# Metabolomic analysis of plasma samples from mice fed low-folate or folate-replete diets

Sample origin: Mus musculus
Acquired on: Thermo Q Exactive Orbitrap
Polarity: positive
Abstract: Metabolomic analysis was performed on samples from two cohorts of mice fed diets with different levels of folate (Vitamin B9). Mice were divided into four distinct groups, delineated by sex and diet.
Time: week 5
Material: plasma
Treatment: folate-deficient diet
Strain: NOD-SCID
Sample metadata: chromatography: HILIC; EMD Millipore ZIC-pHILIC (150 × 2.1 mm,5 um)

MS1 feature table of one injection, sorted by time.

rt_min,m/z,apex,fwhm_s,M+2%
1.73,860.612,6.6e5,28,-
1.73,689.557,5.9e5,28,-
1.73,284.294,4.9e5,22,-
1.73,89.953,4.8e5,9,-
1.73,299.258,4.2e5,7,-
1.73,729.588,3.5e5,8,-
1.73,758.219,3.3e5,13,-
1.74,265.252,7.2e5,22,-
1.74,742.573,7.1e5,25,-
1.74,429.372,5.6e5,14,-
1.74,346.168,5.3e5,11,-
1.74,820.618,5.2e5,22,-
1.74,780.587,4.0e5,16,-
1.74,357.300,3.1e5,16,-
1.74,743.542,2.9e5,8,-
1.76,746.604,7.7e5,22,-
1.76,824.614,7.2e5,22,-
1.76,563.551,5.6e5,16,-
1.76,87.623,5.5e5,16,-
1.76,608.463,4.3e5,24,-
1.76,251.000,3.9e5,6,-
1.76,313.329,3.8e5,17,-
1.76,299.162,3.7e5,8,-
1.76,90.401,3.7e5,22,-
1.76,331.002,3.3e5,9,-
1.76,343.188,3.2e5,7,-
1.78,572.370,7.4e5,20,-
1.78,171.138,7.3e5,13,-
1.78,840.640,6.4e5,22,-
1.78,460.294,6.2e5,17,-
1.78,303.231,6.0e5,11,-
1.78,337.273,5.8e5,25,-
1.78,592.373,5.2e5,22,-
1.78,863.632,4.2e5,22,-
1.78,392.254,4.2e5,13,-
1.78,277.201,3.7e5,7,-
1.78,764.595,3.5e5,18,-
1.78,212.100,3.4e5,7,-
1.80,504.320,7.3e5,14,-
1.80,254.248,7.2e5,18,-
